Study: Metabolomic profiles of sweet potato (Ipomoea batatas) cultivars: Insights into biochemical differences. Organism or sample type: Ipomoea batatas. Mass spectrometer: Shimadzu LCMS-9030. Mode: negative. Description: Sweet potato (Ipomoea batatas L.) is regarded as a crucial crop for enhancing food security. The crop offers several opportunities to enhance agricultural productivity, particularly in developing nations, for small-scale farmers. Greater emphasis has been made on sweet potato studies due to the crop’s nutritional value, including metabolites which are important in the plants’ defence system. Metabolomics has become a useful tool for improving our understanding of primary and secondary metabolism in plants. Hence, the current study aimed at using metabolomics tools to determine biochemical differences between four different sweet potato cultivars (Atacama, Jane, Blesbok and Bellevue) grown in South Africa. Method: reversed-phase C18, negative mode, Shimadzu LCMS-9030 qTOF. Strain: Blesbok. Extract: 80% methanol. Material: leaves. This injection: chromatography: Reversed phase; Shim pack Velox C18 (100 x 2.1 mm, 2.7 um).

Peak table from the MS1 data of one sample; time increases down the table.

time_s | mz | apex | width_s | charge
456 | 557.1647 | 1.1e3 | 2 | -
456 | 555.8902 | 1.6e3 | 2 | -
456 | 555.5228 | 1.4e3 | 2 | -
456 | 555.7806 | 1.2e3 | 2 | -
456 | 555.6547 | 1.1e3 | 2 | -
456 | 466.1668 | 1.1e3 | 8 | -
456 | 481.9140 | 1.1e3 | 3 | -
456 | 401.1345 | 8.2e2 | 3 | -
456 | 481.8697 | 1.1e3 | 1 | -
456 | 481.4722 | 1.1e3 | 4 | -
456 | 565.1921 | 9.2e2 | 6 | -
457 | 445.6459 | 1.5e3 | 2 | -
457 | 691.2610 | 1.5e3 | 15 | -
457 | 327.1833 | 1.5e3 | 15 | -
457 | 557.3927 | 1.4e3 | 3 | -
457 | 607.2559 | 1.1e3 | 7 | -
457 | 446.4202 | 9.8e2 | 2 | -
457 | 557.1913 | 9.2e2 | 2 | -
457 | 556.4466 | 1.9e3 | 5 | -
457 | 279.2331 | 1.9e3 | 7 | 1
457 | 445.4495 | 1.2e3 | 2 | -
457 | 445.8497 | 1.2e3 | 3 | -
457 | 482.7775 | 9.6e2 | 8 | -
457 | 483.4086 | 8.9e2 | 2 | -
457 | 482.9542 | 8.6e2 | 8 | -
457 | 555.7345 | 8.5e2 | 2 | -
457 | 427.1644 | 2.4e3 | 8 | -
457 | 400.1306 | 1.9e3 | 6 | -
457 | 556.1207 | 1.7e3 | 6 | -
457 | 555.6910 | 1.3e3 | 2 | -
457 | 117.9281 | 1.0e3 | 7 | -
457 | 482.7235 | 1.3e3 | 4 | -
457 | 481.7853 | 1.0e3 | 4 | -
458 | 481.8970 | 2.4e3 | 2 | -
458 | 134.8943 | 2.4e3 | 8 | -
458 | 408.1616 | 1.9e3 | 8 | -
458 | 446.0381 | 1.2e3 | 1 | -
458 | 481.7106 | 1.2e3 | 3 | -
458 | 482.8015 | 1.2e3 | 4 | -
458 | 445.3355 | 1.1e3 | 3 | -
458 | 482.5655 | 1.0e3 | 10 | 2
458 | 482.1924 | 9.8e2 | 3 | -
458 | 986.5109 | 8.5e2 | 6 | -
458 | 481.9650 | 1.8e3 | 2 | -
458 | 555.5505 | 1.6e3 | 1 | -
458 | 445.5878 | 1.4e3 | 2 | -
458 | 556.9165 | 1.1e3 | 5 | -
458 | 445.7994 | 8.1e2 | 2 | -
458 | 481.5059 | 2.4e3 | 1 | -
458 | 481.6084 | 1.6e3 | 1 | -
458 | 964.5279 | 1.6e3 | 7 | -
458 | 481.7282 | 1.4e3 | 1 | -
458 | 555.9010 | 1.3e3 | 1 | -
458 | 651.2480 | 1.1e3 | 7 | -
458 | 685.2218 | 8.4e2 | 11 | -
458 | 482.5941 | 7.9e2 | 8 | 2
458 | 555.8709 | 1.8e3 | 4 | 3
458 | 556.1271 | 1.7e3 | 2 | -
458 | 482.8281 | 1.4e3 | 2 | -
458 | 481.8228 | 1.2e3 | 2 | -
458 | 557.1385 | 1.1e3 | 8 | -
458 | 482.9216 | 8.0e2 | 10 | -
459 | 550.2490 | 2.9e3 | 9 | -
459 | 556.0757 | 1.4e3 | 2 | -
459 | 445.8928 | 9.0e2 | 2 | -
459 | 481.6632 | 8.8e2 | 1 | -
459 | 963.5243 | 2.8e3 | 7 | -
459 | 482.7019 | 9.1e2 | 3 | -
459 | 635.1919 | 8.3e2 | 12 | -
459 | 482.6200 | 8.1e2 | 7 | -
459 | 617.2334 | 2.0e3 | 10 | -
459 | 556.5013 | 1.5e3 | 2 | -
459 | 555.9664 | 1.3e3 | 2 | -
459 | 482.8561 | 1.1e3 | 5 | -
459 | 482.4154 | 1.8e3 | 5 | 3
459 | 446.3897 | 1.3e3 | 3 | -
459 | 556.9417 | 1.1e3 | 2 | -
459 | 445.7000 | 1.0e3 | 1 | -
459 | 481.8450 | 9.8e2 | 2 | -
459 | 482.0338 | 1.2e3 | 2 | -
459 | 482.8874 | 1.1e3 | 2 | -
459 | 557.1915 | 9.0e2 | 2 | -
459 | 481.5757 | 8.9e2 | 2 | -
459 | 445.9311 | 8.4e2 | 2 | -
460 | 556.4143 | 2.7e3 | 4 | -
460 | 555.6073 | 1.8e3 | 1 | 2
460 | 555.6834 | 8.4e2 | 2 | -
460 | 473.3067 | 9.3e2 | 5 | -
460 | 481.5474 | 1.6e3 | 1 | -
460 | 985.5058 | 1.5e3 | 7 | -
460 | 481.7570 | 1.2e3 | 5 | 3
460 | 481.4667 | 1.1e3 | 4 | -
460 | 539.2168 | 9.3e2 | 12 | -
460 | 483.1274 | 8.3e2 | 10 | -
460 | 445.6800 | 8.2e2 | 2 | -
461 | 481.9210 | 1.6e3 | 2 | -
461 | 482.0614 | 1.2e3 | 3 | -
461 | 482.0085 | 9.9e2 | 3 | -
461 | 482.1691 | 8.9e2 | 9 | -
461 | 555.5028 | 8.6e2 | 2 | 3
461 | 481.9391 | 1.0e3 | 4 | -
461 | 277.1585 | 1.5e3 | 1 | -
462 | 482.3854 | 2.8e3 | 2 | -
462 | 555.7984 | 1.4e3 | 1 | -
462 | 555.2267 | 1.3e3 | 2 | 3
462 | 481.9100 | 1.2e3 | 2 | -
462 | 481.8226 | 1.0e3 | 2 | -
462 | 483.7555 | 1.3e3 | 3 | -
462 | 481.7543 | 1.1e3 | 2 | -
462 | 484.4170 | 1.0e3 | 4 | -
462 | 481.8869 | 1.4e3 | 1 | -
462 | 555.8080 | 1.1e3 | 2 | -
462 | 481.6000 | 1.0e3 | 4 | -
462 | 987.5184 | 8.6e2 | 5 | -
462 | 965.5381 | 1.5e3 | 4 | -
462 | 556.4439 | 1.4e3 | 4 | -
463 | 482.6745 | 1.2e3 | 7 | -
463 | 555.1941 | 2.3e3 | 2 | -
463 | 482.4104 | 1.8e3 | 2 | -
463 | 905.4739 | 9.4e2 | 18 | -
463 | 583.1955 | 2.7e3 | 8 | -
463 | 482.3688 | 1.5e3 | 1 | -
463 | 481.7757 | 1.2e3 | 1 | -
463 | 556.0252 | 9.5e2 | 2 | -
463 | 481.6419 | 1.2e3 | 2 | -
463 | 484.3884 | 9.3e2 | 2 | -
463 | 556.2182 | 9.3e2 | 2 | -
464 | 481.8788 | 1.3e3 | 1 | -
464 | 582.4412 | 2.4e3 | 2 | -
464 | 584.1991 | 1.1e3 | 8 | -
464 | 572.2933 | 9.7e2 | 8 | -
464 | 584.3048 | 3.2e3 | 9 | 1
464 | 598.3091 | 2.4e3 | 6 | -
464 | 582.4163 | 1.3e3 | 9 | -
464 | 717.2769 | 8.6e2 | 9 | -
464 | 581.8003 | 8.6e2 | 3 | 3
464 | 486.2830 | 8.3e2 | 8 | -
464 | 482.3824 | 1.9e3 | 3 | -
465 | 571.2904 | 3.3e3 | 8 | -
465 | 483.8371 | 9.8e2 | 2 | -
465 | 582.4470 | 1.5e3 | 2 | -
465 | 582.9011 | 9.5e2 | 2 | 2
465 | 555.1615 | 1.8e3 | 3 | -
465 | 445.3742 | 1.6e3 | 3 | -
465 | 481.4600 | 8.8e2 | 2 | -
465 | 837.4850 | 3.2e3 | 18 | -
465 | 483.3958 | 3.0e3 | 1 | -
465 | 650.2923 | 1.5e3 | 8 | -
466 | 547.4431 | 1.8e3 | 3 | -
466 | 457.3729 | 1.3e3 | 4 | -
466 | 484.3878 | 9.2e2 | 3 | -
466 | 579.2843 | 8.0e2 | 3 | -
466 | 482.4025 | 1.4e3 | 3 | -
467 | 481.3757 | 1.4e3 | 3 | -
467 | 651.2888 | 9.0e2 | 8 | -
467 | 838.4881 | 1.8e3 | 12 | 1
467 | 661.4827 | 1.0e3 | 20 | -
467 | 581.5201 | 8.3e2 | 2 | -
467 | 886.4839 | 8.0e2 | 5 | -
467 | 581.0890 | 8.0e2 | 2 | -
467 | 639.2636 | 7.9e2 | 3 | -
467 | 555.4165 | 1.9e3 | 2 | -
467 | 483.4253 | 1.1e3 | 2 | -
467 | 582.4696 | 1.2e3 | 2 | -
467 | 536.3886 | 1.0e3 | 12 | -
468 | 409.2367 | 2.5e3 | 8 | -
468 | 608.2608 | 1.8e3 | 5 | -
468 | 713.5135 | 1.0e3 | 17 | -
468 | 549.3112 | 2.5e3 | 11 | -
468 | 615.2926 | 2.2e3 | 5 | 1
468 | 442.1669 | 1.1e3 | 5 | -
468 | 405.1609 | 1.1e3 | 4 | -
469 | 403.1645 | 2.3e3 | 4 | 1
469 | 447.3777 | 2.0e3 | 2 | -
469 | 447.8407 | 1.8e3 | 1 | -
469 | 447.7597 | 9.7e2 | 1 | -
469 | 356.1614 | 2.4e3 | 3 | 1
469 | 547.4272 | 1.8e3 | 2 | -
469 | 384.1615 | 1.6e3 | 6 | -
469 | 584.2317 | 1.1e3 | 1 | -
470 | 337.2061 | 1.9e3 | 4 | -
470 | 447.9351 | 8.1e2 | 1 | -
470 | 374.1328 | 3.2e3 | 5 | 1
470 | 481.3793 | 1.6e3 | 1 | -
470 | 581.1091 | 1.2e3 | 1 | -
470 | 651.2154 | 1.4e3 | 7 | -
470 | 647.2307 | 1.1e3 | 12 | -
470 | 617.1650 | 8.4e2 | 5 | -
471 | 507.2093 | 1.0e3 | 19 | -
471 | 447.4966 | 2.3e3 | 2 | -
471 | 581.1667 | 2.1e3 | 2 | -
471 | 445.0762 | 8.5e2 | 1 | -
471 | 280.1730 | 2.6e3 | 1 | -
471 | 587.1706 | 1.6e3 | 10 | -
471 | 581.4270 | 1.4e3 | 1 | -
471 | 995.5668 | 8.8e2 | 8 | -
472 | 517.2461 | 1.4e3 | 11 | -
472 | 449.0887 | 1.7e3 | 17 | -
472 | 449.5170 | 1.3e3 | 16 | -
472 | 602.1883 | 1.2e3 | 8 | -
